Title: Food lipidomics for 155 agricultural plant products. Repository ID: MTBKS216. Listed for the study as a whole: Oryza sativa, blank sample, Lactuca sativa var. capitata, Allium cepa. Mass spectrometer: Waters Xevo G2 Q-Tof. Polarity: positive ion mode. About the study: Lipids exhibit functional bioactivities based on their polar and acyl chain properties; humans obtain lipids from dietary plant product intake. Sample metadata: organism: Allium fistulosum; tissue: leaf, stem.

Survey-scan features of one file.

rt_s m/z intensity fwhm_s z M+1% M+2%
559 189.167 2.8e2 8 - - -
559 710.488 2.7e2 14 - - -
560 942.842 1.1e3 7 - - -
560 689.490 9.4e2 8 - - -
560 699.612 8.6e2 10 - - -
560 392.289 6.7e2 15 - - -
560 785.527 6.4e2 11 1 61 -
560 149.132 4.4e2 7 - - -
560 171.152 3.2e2 10 - - -
560 1400.286 3.1e2 7 - - -
560 695.465 3.1e2 10 - - -
560 241.205 2.9e2 8 - - -
560 916.818 2.8e2 8 - - -
560 370.362 2.6e2 9 - - -
561 688.495 8.5e2 11 - - -
561 818.775 7.8e2 10 - - -
561 714.493 6.4e2 10 - - -
561 764.777 5.4e2 9 - - -
561 709.660 3.3e2 11 - - -
561 338.343 3.2e2 10 - - -
562 369.352 1.1e3 8 - - -
562 1006.855 6.2e2 6 1 45 -
562 1346.249 4.7e2 9 1 58 -
562 699.582 4.4e2 8 - - -
562 782.570 3.7e2 12 - - -
563 736.698 9.0e2 4 - - -
565 613.569 1.2e3 7 - - -
565 871.583 7.8e2 22 - - -
565 1345.284 6.3e2 7 1 29 -
565 631.596 3.4e2 5 - - -
566 870.808 1.0e3 6 - - -
566 844.796 6.4e2 6 1 40 -
566 630.596 4.8e2 7 - - -
566 668.637 4.6e2 6 1 54 -
566 395.371 4.5e2 5 - - -
567 930.855 1.3e3 7 - - -
567 981.883 1.1e3 5 - - -
567 690.520 6.6e2 3 - - -
567 630.604 6.2e2 6 - - -
567 835.733 5.3e2 7 - - -
567 662.679 4.6e2 6 - - -
567 990.933 3.8e2 7 - - -
567 980.857 1.0e3 5 - - -
568 170.128 1.4e3 6 - - -
568 190.957 7.1e2 19 - - -
568 396.367 2.8e2 4 - - -
568 209.079 2.8e2 3 - - -
568 946.894 2.8e2 5 - - -
568 921.630 1.2e3 2 - - -
568 279.161 7.4e2 7 - - -
568 980.902 4.6e2 5 - - -
568 369.349 4.3e2 3 - - -
568 859.806 3.6e2 5 - - -
569 768.758 9.7e2 7 1 68 -
569 872.567 6.7e2 2 - - -
569 819.795 4.1e2 4 - - -
570 957.897 3.9e2 2 - - -
570 872.598 5.0e2 3 1 34 -
570 118.085 3.0e2 5 - - -
570 893.523 2.7e2 5 - - -
570 908.832 1.2e3 4 1 70 -
570 545.508 8.2e2 4 1 56 -
570 969.894 7.3e2 8 - - -
570 818.764 7.2e2 3 1 61 -
570 207.158 5.3e2 2 - - -
570 894.549 2.9e2 2 - - -
570 860.839 2.7e2 9 - - -
570 872.820 7.3e2 1 - - -
570 409.383 7.0e2 2 - - -
571 909.807 4.9e2 4 - - -
571 671.466 3.0e2 2 - - -
571 712.506 2.9e2 1 - - -
571 413.268 2.6e2 3 - - -
571 819.783 4.0e2 3 - - -
571 129.103 3.4e2 4 - - -
571 188.959 1.0e3 20 - - -
571 171.149 4.8e2 1 - - -
571 818.866 4.5e2 2 - - -
571 199.176 3.0e2 2 - - -
571 758.574 2.9e2 3 - - -
572 147.931 1.1e3 53 - - -
572 818.790 6.8e2 2 - - -
572 806.813 4.1e2 3 - - -
572 831.760 8.1e2 2 - - -
572 997.906 3.8e2 1 - - -
572 994.863 3.4e2 2 - - -
572 710.671 2.8e2 5 - - -
572 784.534 3.9e2 2 - - -
572 784.573 3.3e2 1 - - -
572 769.749 3.1e2 4 - - -
572 412.404 8.4e2 2 - - -
572 714.516 5.8e2 3 1 60 -
572 695.463 4.4e2 2 - - -
572 546.518 3.9e2 1 - - -
572 1009.907 3.7e2 2 - - -
572 893.558 3.2e2 4 - - -
573 708.665 1.2e3 5 - - -
573 759.576 4.2e2 1 - - -
573 871.575 1.3e3 2 - - -
573 241.210 4.0e2 3 - - -
573 909.843 3.9e2 3 - - -
573 410.384 3.0e2 2 - - -
574 982.881 1.0e3 3 - - -
574 708.678 9.7e2 3 - - -
574 969.876 4.9e2 2 1 59 -
574 908.840 3.2e2 3 - - -
574 692.524 2.7e2 2 - - -
574 149.023 9.9e2 21 - - -
574 962.832 6.8e2 1 - - -
574 958.839 4.8e2 2 - - -
574 961.835 3.7e2 2 - - -
574 749.687 2.7e2 2 - - -
574 409.380 7.5e2 3 - - -
574 709.672 6.3e2 6 - - -
574 959.860 4.4e2 2 - - -
574 695.469 3.2e2 2 - - -
574 427.381 3.2e2 4 - - -
574 696.669 6.0e2 3 - - -
574 1047.926 2.7e2 3 - - -
575 125.107 5.0e2 2 - - -
575 545.503 3.9e2 1 - - -
575 984.897 3.3e2 3 - - -
575 149.931 1.1e3 9 - - -
575 971.852 3.2e2 2 - - -
575 782.563 3.0e2 1 - - -
575 997.898 1.2e3 4 1 83 -
575 709.659 7.3e2 3 - - -
575 279.157 5.2e2 3 - - -
575 749.697 3.6e2 5 - - -
575 859.813 4.9e2 1 - - -
575 961.821 4.2e2 3 - - -
575 714.528 3.2e2 3 - - -
575 986.911 3.0e2 2 - - -
575 999.932 2.7e2 4 - - -
575 1022.886 2.7e2 2 - - -
576 170.132 1.2e3 2 - - -
576 690.504 6.3e2 3 1 46 -
576 688.499 6.2e2 2 - - -
576 167.030 5.2e2 1 - - -
576 999.905 3.3e2 3 - - -
576 719.463 3.3e2 2 - - -
576 715.497 3.0e2 3 - - -
576 1021.894 7.1e2 2 - - -
576 801.812 2.7e2 2 - - -
577 190.958 8.8e2 8 - - -
577 872.579 8.3e2 4 - - -
577 894.557 5.4e2 1 - - -
577 982.886 7.5e2 3 - - -
577 893.542 7.4e2 2 - - -
577 696.663 6.7e2 2 - - -
577 983.870 3.6e2 2 - - -
577 897.795 2.9e2 1 - - -
577 207.158 4.3e2 5 - - -
577 758.582 3.3e2 1 - - -
577 118.085 3.0e2 6 - - -
577 758.564 5.2e2 5 - - -
577 873.588 3.7e2 2 - - -
577 782.586 3.6e2 1 - - -
577 1048.939 3.4e2 6 - - -
577 409.393 3.2e2 2 - - -
578 397.382 5.1e2 2 - - -
578 383.369 2.9e2 3 - - -
578 1023.869 4.9e2 4 - - -
578 818.856 4.4e2 2 - - -
578 769.742 3.3e2 2 - - -
578 844.788 8.3e2 2 - - -
578 241.200 5.8e2 4 - - -
578 697.657 5.1e2 3 - - -
578 918.860 4.5e2 4 - - -
578 695.470 2.9e2 4 - - -
579 897.848 4.8e2 3 - - -
579 710.467 4.8e2 3 - - -
579 893.528 4.1e2 1 1 71 -
579 768.733 3.5e2 2 - - -
579 409.388 3.2e2 8 - - -
579 844.813 6.5e2 4 - - -
579 900.873 4.3e2 2 - - -
579 536.436 4.0e2 5 - - -
579 1008.886 3.9e2 2 - - -
579 758.574 2.7e2 2 - - -
579 170.131 8.0e2 4 - - -
580 845.791 8.3e2 7 - - -
580 864.771 4.1e2 2 - - -
580 775.799 3.1e2 3 - - -
580 844.800 1.1e3 5 - - -
580 691.526 3.2e2 5 - - -
581 630.603 1.2e3 6 1 44 -
581 613.570 1.1e3 5 1 51 -
581 1061.905 8.4e2 8 - - -
581 129.100 3.5e2 8 - - -
582 863.771 1.1e3 5 1 49 -
582 715.511 4.4e2 2 - - -
582 1111.733 3.5e2 4 - - -
582 944.885 2.8e2 5 - - -
583 901.853 1.2e3 6 1 31 -
583 1008.905 7.3e2 5 - - -
583 880.841 7.1e2 7 - - -
583 871.572 7.0e2 9 - - -
583 792.807 3.1e2 4 - - -
583 1062.904 7.9e2 8 - - -
